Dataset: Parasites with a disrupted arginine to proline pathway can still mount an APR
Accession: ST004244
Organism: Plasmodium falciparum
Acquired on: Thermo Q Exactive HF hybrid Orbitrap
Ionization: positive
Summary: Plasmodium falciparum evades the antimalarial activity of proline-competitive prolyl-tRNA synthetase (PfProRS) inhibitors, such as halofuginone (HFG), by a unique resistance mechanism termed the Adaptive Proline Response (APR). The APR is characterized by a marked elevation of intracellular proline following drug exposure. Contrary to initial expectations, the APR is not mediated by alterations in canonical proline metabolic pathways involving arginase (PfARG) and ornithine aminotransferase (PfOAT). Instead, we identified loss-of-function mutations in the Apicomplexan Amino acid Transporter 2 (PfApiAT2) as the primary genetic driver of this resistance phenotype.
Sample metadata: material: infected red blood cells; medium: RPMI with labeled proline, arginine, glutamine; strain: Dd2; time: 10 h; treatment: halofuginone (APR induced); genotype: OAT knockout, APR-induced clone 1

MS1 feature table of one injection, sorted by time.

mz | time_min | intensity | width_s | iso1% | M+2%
280.839 | 7.85 | 4.4e5 | 3 | - | -
290.847 | 7.85 | 3.7e5 | 4 | - | -
416.813 | 7.85 | 3.5e5 | 4 | - | -
294.854 | 7.86 | 4.8e5 | 5 | - | -
104.107 | 7.87 | 2.7e6 | 1 | - | -
549.315 | 7.87 | 9.5e5 | 4 | 11 | -
150.112 | 7.87 | 9.1e5 | 1 | - | -
144.982 | 7.87 | 4.8e5 | 3 | - | -
156.042 | 7.87 | 4.1e5 | 11 | - | -
206.886 | 7.87 | 5.8e5 | 2 | - | -
188.068 | 7.87 | 8.7e5 | 2 | - | -
106.951 | 7.88 | 1.3e6 | 1 | - | -
174.896 | 7.88 | 1.1e6 | 2 | - | -
264.865 | 7.88 | 9.2e5 | 2 | - | -
144.982 | 7.88 | 5.1e5 | 1 | - | -
158.964 | 7.88 | 1.4e6 | 1 | - | -
532.337 | 7.88 | 1.3e6 | 4 | 25 | 5
118.065 | 7.89 | 4.7e5 | 3 | 11 | -
511.358 | 7.90 | 1.1e6 | 4 | - | -
102.128 | 7.90 | 8.1e5 | 2 | - | -
130.159 | 7.90 | 5.5e5 | 3 | - | -
616.297 | 7.90 | 4.2e5 | 5 | 29 | -
150.112 | 7.90 | 2.6e6 | 4 | 7 | -
100.076 | 7.90 | 2.4e6 | 5 | - | -
172.094 | 7.90 | 1.7e6 | 4 | 8 | -
196.170 | 7.90 | 2.3e6 | 7 | - | -
144.982 | 7.91 | 6.6e5 | 2 | - | -
255.097 | 7.92 | 9.6e5 | 4 | 13 | -
164.128 | 7.92 | 4.8e5 | 3 | 7 | -
123.055 | 7.92 | 5.1e5 | 4 | 7 | -
130.159 | 7.93 | 5.9e5 | 1 | - | -
164.128 | 7.93 | 4.4e5 | 1 | - | -
102.128 | 7.94 | 8.0e5 | 3 | - | -
144.982 | 7.95 | 6.6e5 | 1 | - | -
141.000 | 7.95 | 4.4e5 | 2 | - | -
118.065 | 7.95 | 4.2e5 | 2 | - | -
172.094 | 7.95 | 5.8e5 | 4 | - | -
118.065 | 7.95 | 4.8e5 | 4 | - | -
124.087 | 7.96 | 7.6e5 | 3 | - | -
90.977 | 7.96 | 2.9e6 | 1 | - | -
196.170 | 7.96 | 2.4e6 | 2 | - | -
242.925 | 7.97 | 1.8e6 | 3 | - | -
158.964 | 7.97 | 1.2e6 | 3 | - | -
130.159 | 7.97 | 6.3e5 | 3 | - | -
156.042 | 7.97 | 3.8e5 | 6 | 7 | -
262.906 | 7.97 | 8.7e5 | 7 | - | -
100.076 | 7.98 | 2.6e6 | 6 | - | -
158.027 | 7.99 | 1.5e6 | 8 | - | -
216.085 | 7.99 | 9.0e5 | 4 | - | -
141.000 | 7.99 | 5.5e5 | 3 | - | -
90.977 | 7.99 | 2.6e6 | 2 | - | -
196.170 | 7.99 | 2.6e6 | 7 | 13 | -
118.086 | 7.99 | 3.6e5 | 4 | - | -
102.128 | 8.00 | 8.3e5 | 3 | - | -
130.159 | 8.00 | 6.5e5 | 3 | - | -
90.977 | 8.00 | 2.7e6 | 4 | - | -
118.086 | 8.01 | 3.9e5 | 1 | - | -
158.964 | 8.02 | 8.1e5 | 5 | - | -
172.133 | 8.02 | 3.7e5 | 10 | - | -
348.070 | 8.03 | 1.2e6 | 6 | 11 | -
210.089 | 8.03 | 6.0e5 | 14 | - | -
370.052 | 8.03 | 4.0e5 | 6 | - | -
102.128 | 8.04 | 8.1e5 | 5 | - | -
144.982 | 8.04 | 7.4e5 | 6 | - | -
141.000 | 8.04 | 3.8e5 | 1 | - | -
158.922 | 8.05 | 5.7e5 | 4 | - | -
187.225 | 8.05 | 1.3e6 | 13 | - | -
144.982 | 8.06 | 6.7e5 | 2 | - | -
120.102 | 8.06 | 6.8e5 | 2 | - | -
90.091 | 8.06 | 4.9e5 | 4 | 6 | -
120.102 | 8.07 | 8.1e5 | 3 | 7 | -
194.115 | 8.09 | 7.2e5 | 7 | - | -
367.030 | 8.09 | 4.3e5 | 4 | - | -
284.163 | 8.09 | 1.7e6 | 2 | - | -
575.098 | 8.09 | 5.6e5 | 3 | 23 | 21
351.057 | 8.09 | 1.7e6 | 5 | 8 | 4
419.044 | 8.09 | 5.0e5 | 4 | - | -
196.170 | 8.10 | 2.6e6 | 1 | - | -
403.028 | 8.10 | 5.6e5 | 5 | - | -
132.066 | 8.10 | 5.3e5 | 4 | - | -
100.076 | 8.10 | 2.6e6 | 4 | 8 | -
501.182 | 8.11 | 1.9e6 | 4 | - | -
141.000 | 8.11 | 5.7e5 | 9 | - | -
544.154 | 8.11 | 3.5e5 | 4 | - | -
242.105 | 8.11 | 1.3e6 | 4 | 11 | -
158.027 | 8.11 | 1.3e6 | 6 | - | -
737.284 | 8.12 | 3.2e6 | 3 | 30 | 14
240.103 | 8.12 | 2.1e6 | 4 | - | -
240.106 | 8.12 | 1.9e6 | 4 | - | -
543.150 | 8.12 | 1.8e6 | 4 | - | -
559.124 | 8.12 | 1.7e6 | 5 | - | -
759.265 | 8.12 | 1.6e6 | 4 | 29 | -
537.142 | 8.12 | 1.5e6 | 4 | - | -
302.114 | 8.12 | 8.9e5 | 4 | - | -
781.247 | 8.12 | 8.7e5 | 4 | 28 | -
131.118 | 8.12 | 5.6e5 | 5 | - | -
502.185 | 8.12 | 4.1e5 | 3 | - | -
99.091 | 8.12 | 3.6e5 | 3 | - | -
517.157 | 8.13 | 4.1e5 | 4 | 27 | -
142.948 | 8.13 | 2.3e6 | 1 | - | -
538.146 | 8.13 | 3.4e5 | 3 | - | -
100.076 | 8.14 | 2.8e6 | 1 | - | -
90.977 | 8.14 | 1.1e6 | 2 | - | -
102.128 | 8.14 | 7.8e5 | 3 | - | -
279.059 | 8.14 | 1.3e6 | 1 | - | -
247.166 | 8.15 | 1.6e6 | 2 | - | -
133.061 | 8.15 | 8.2e5 | 5 | - | -
100.076 | 8.15 | 2.7e6 | 3 | - | -
90.977 | 8.16 | 1.1e6 | 1 | - | -
118.065 | 8.16 | 5.3e5 | 10 | - | -
261.081 | 8.16 | 4.2e5 | 1 | - | -
142.948 | 8.16 | 2.4e6 | 6 | - | -
134.118 | 8.16 | 5.1e5 | 4 | - | -
124.087 | 8.16 | 1.0e6 | 13 | - | -
216.085 | 8.16 | 7.8e5 | 8 | - | -
301.075 | 8.16 | 3.4e5 | 7 | - | -
90.977 | 8.17 | 1.2e6 | 2 | - | -
144.982 | 8.17 | 6.7e5 | 7 | - | -
158.027 | 8.17 | 1.3e6 | 2 | - | -
158.027 | 8.19 | 1.4e6 | 1 | - | -
124.087 | 8.19 | 2.2e6 | 2 | - | -
102.128 | 8.20 | 9.0e5 | 7 | - | -
146.980 | 8.20 | 4.0e5 | 2 | 5 | -
100.076 | 8.20 | 2.7e6 | 3 | - | -
118.065 | 8.21 | 5.2e5 | 6 | - | -
172.133 | 8.21 | 5.1e5 | 11 | - | -
144.982 | 8.21 | 8.4e5 | 3 | - | -
130.159 | 8.21 | 6.2e5 | 3 | - | -
158.027 | 8.22 | 1.4e6 | 3 | - | -
90.977 | 8.22 | 1.1e6 | 3 | - | -
172.133 | 8.23 | 4.5e5 | 1 | - | -
152.093 | 8.23 | 7.4e5 | 1 | - | -
144.982 | 8.24 | 7.3e5 | 2 | - | -
100.076 | 8.24 | 2.6e6 | 1 | - | -
172.133 | 8.24 | 4.9e5 | 3 | - | -
125.090 | 8.24 | 4.4e5 | 2 | - | -
130.159 | 8.25 | 6.3e5 | 2 | - | -
158.027 | 8.25 | 1.2e6 | 1 | - | -
164.930 | 8.25 | 9.0e5 | 2 | - | -
135.067 | 8.25 | 5.1e5 | 3 | - | -
152.093 | 8.26 | 1.2e6 | 3 | - | -
144.982 | 8.26 | 9.0e5 | 2 | - | -
247.158 | 8.26 | 3.9e5 | 3 | - | -
158.027 | 8.27 | 1.4e6 | 3 | - | -
141.000 | 8.27 | 5.6e5 | 6 | - | -
100.076 | 8.27 | 2.7e6 | 2 | - | -
116.071 | 8.28 | 3.3e6 | 1 | - | -
90.977 | 8.29 | 8.0e5 | 2 | - | -
130.159 | 8.29 | 6.8e5 | 5 | - | -
172.133 | 8.29 | 5.2e5 | 2 | - | -
117.068 | 8.30 | 1.8e6 | 3 | - | -
142.948 | 8.30 | 1.6e6 | 2 | - | -
144.982 | 8.30 | 8.7e5 | 4 | - | -
146.980 | 8.30 | 3.7e5 | 6 | - | -
187.225 | 8.31 | 1.1e6 | 1 | - | -
100.076 | 8.31 | 2.8e6 | 5 | - | -
197.173 | 8.31 | 4.0e5 | 19 | - | -
102.128 | 8.32 | 8.6e5 | 3 | - | -
288.289 | 8.32 | 5.8e5 | 123 | - | -
172.133 | 8.32 | 5.4e5 | 4 | - | -
192.123 | 8.33 | 1.3e6 | 3 | 10 | -
247.174 | 8.33 | 7.8e5 | 10 | - | -
216.085 | 8.33 | 9.3e5 | 11 | - | -
125.090 | 8.33 | 8.0e5 | 6 | 4 | -
141.000 | 8.33 | 4.7e5 | 4 | - | -
164.930 | 8.34 | 7.4e5 | 6 | - | -
74.096 | 8.34 | 3.3e6 | 2 | - | -
142.948 | 8.35 | 1.5e6 | 4 | - | -
102.128 | 8.35 | 8.5e5 | 2 | - | -
117.068 | 8.35 | 8.5e5 | 2 | - | -
90.977 | 8.35 | 6.0e5 | 3 | - | -
158.027 | 8.35 | 1.3e6 | 3 | - | -
118.086 | 8.35 | 6.2e5 | 4 | - | -
206.140 | 8.35 | 4.9e5 | 8 | - | -
194.115 | 8.36 | 6.5e5 | 5 | - | -
359.113 | 8.36 | 4.4e5 | 4 | - | -
100.076 | 8.37 | 2.7e6 | 2 | - | -
248.164 | 8.37 | 1.9e6 | 11 | - | -
187.225 | 8.37 | 1.3e6 | 1 | - | -
144.982 | 8.37 | 9.4e5 | 2 | - | -
102.128 | 8.37 | 8.5e5 | 2 | - | -
130.159 | 8.37 | 7.1e5 | 2 | - | -
196.170 | 8.38 | 3.0e6 | 20 | - | -
164.930 | 8.38 | 6.8e5 | 1 | - | -
187.225 | 8.38 | 1.3e6 | 1 | - | -
142.948 | 8.39 | 1.2e6 | 3 | - | -
118.065 | 8.39 | 5.1e5 | 2 | - | -
206.140 | 8.39 | 4.2e5 | 4 | - | -
195.088 | 8.40 | 5.2e5 | 34 | - | -
187.108 | 8.40 | 3.8e5 | 4 | 9 | -
130.159 | 8.40 | 6.5e5 | 1 | - | -
172.133 | 8.40 | 5.5e5 | 4 | - | -
187.225 | 8.41 | 1.3e6 | 4 | - | -
190.107 | 8.41 | 3.5e5 | 4 | 10 | -
216.085 | 8.42 | 8.6e5 | 5 | - | -
141.000 | 8.42 | 5.2e5 | 3 | - | -
158.027 | 8.42 | 1.5e6 | 4 | - | -
118.065 | 8.44 | 5.6e5 | 3 | - | -
142.948 | 8.44 | 9.8e5 | 2 | - | -
141.000 | 8.44 | 4.8e5 | 2 | - | -
